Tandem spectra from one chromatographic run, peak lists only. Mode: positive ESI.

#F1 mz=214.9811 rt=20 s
90.0549 <3%>, 101.0031 <16%>, 116.0706 <2%>, 136.9670 <2%>, 137.0458 <4%>, 139.9542 <3%>, 154.9777 <82%>, 157.9649 <4%>
169.1330 <2%>, 172.9884 <100%>, 214.9809 <17%>

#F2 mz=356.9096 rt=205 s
90.9767 <100%>, 158.9640 <4%>, 220.9346 <75%>, 274.0812 <2%>, 288.9219 <39%>

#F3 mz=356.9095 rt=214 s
90.9766 <100%>, 158.9641 <4%>, 220.9346 <75%>, 288.9219 <34%>, 326.3782 <2%>

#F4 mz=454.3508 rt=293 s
351.2870 <30%>, 367.2820 <100%>, 454.3503 <38%>

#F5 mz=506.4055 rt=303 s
86.0965 <3%>, 104.1070 <100%>, 132.1019 <18%>, 506.4051 <99%>

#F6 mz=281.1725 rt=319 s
82.9450 <17%>, 85.9857 <4%>, 88.8974 <5%>, 212.1995 <6%>, 281.1720 <100%>

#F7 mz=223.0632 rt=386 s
164.0815 <45%>, 177.9044 <9%>, 207.0329 <16%>, 223.0636 <100%>

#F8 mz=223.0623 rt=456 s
119.8885 <7%>, 164.0819 <28%>, 207.0312 <11%>, 223.0638 <100%>

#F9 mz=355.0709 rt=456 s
75.0265 <2%>, 82.9450 <4%>, 90.9767 <3%>, 91.0574 <100%>, 93.0366 <3%>, 114.0733 <6%>, 266.9998 <2%>, 268.9785 <15%>
285.0098 <77%>, 303.0203 <17%>, 308.8986 <2%>, 355.0702 <68%>

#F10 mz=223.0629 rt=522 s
103.2961 <18%>, 164.0818 <100%>, 172.3293 <17%>, 214.5135 <17%>, 223.0636 <34%>

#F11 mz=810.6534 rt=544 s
184.0732 <9%>, 249.0674 <10%>, 305.1302 <33%>, 361.1925 <100%>, 417.2550 <52%>, 473.3175 <40%>

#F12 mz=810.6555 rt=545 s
86.0965 <3%>, 184.0734 <21%>, 249.0674 <12%>, 305.0973 <2%>, 305.1300 <32%>, 361.1927 <100%>, 417.2554 <55%>, 473.3177 <40%>

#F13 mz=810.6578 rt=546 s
86.0962 <6%>, 104.1069 <2%>, 184.0730 <52%>, 185.0762 <4%>, 249.0676 <9%>, 305.1300 <32%>, 361.1925 <100%>, 417.2549 <50%>
473.3174 <42%>

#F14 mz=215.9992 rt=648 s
87.9770 <100%>, 173.9885 <64%>, 210.1533 <2%>

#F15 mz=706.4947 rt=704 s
327.0797 <6%>, 383.1412 <23%>, 439.2031 <55%>, 474.9064 <2%>, 481.1394 <2%>, 495.2648 <100%>, 551.3273 <55%>, 607.2988 <3%>
607.3917 <46%>, 663.4526 <37%>

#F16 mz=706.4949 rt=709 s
327.0783 <9%>, 383.1404 <25%>, 439.2031 <52%>, 495.2656 <100%>, 551.3279 <56%>, 607.3908 <57%>, 663.4533 <48%>

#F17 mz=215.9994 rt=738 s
87.9771 <100%>, 90.8871 <2%>, 173.9886 <65%>

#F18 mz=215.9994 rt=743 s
87.9771 <100%>, 165.9149 <2%>, 173.9887 <63%>

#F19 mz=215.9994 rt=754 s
87.9771 <100%>, 173.9887 <54%>

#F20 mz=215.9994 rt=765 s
87.9771 <100%>, 173.9886 <59%>

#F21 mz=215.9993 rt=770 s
87.9771 <100%>, 173.9886 <59%>, 194.9951 <2%>

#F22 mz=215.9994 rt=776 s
87.9770 <100%>, 173.9884 <59%>

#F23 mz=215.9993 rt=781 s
87.9771 <100%>, 154.8540 <2%>, 173.9886 <64%>

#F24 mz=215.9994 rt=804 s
75.9944 <2%>, 87.9771 <100%>, 118.1006 <2%>, 173.9887 <62%>

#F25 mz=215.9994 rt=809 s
87.9771 <100%>, 173.9668 <2%>, 173.9887 <58%>, 203.0740 <2%>

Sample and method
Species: Tunicata
Mass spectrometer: Q Exactive
Preparation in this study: Frozen tunicate tissue extracted with dichloromethane-methanol (2:1); reverse phase C18 LC, ESI positive, Q Exactive.
Strain: Didemnum sp 006 RSA SPN Brightorangecrust
Method: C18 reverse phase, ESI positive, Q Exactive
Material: tunicate tissue
Extract: dichloromethane-methanol (2:1)
Data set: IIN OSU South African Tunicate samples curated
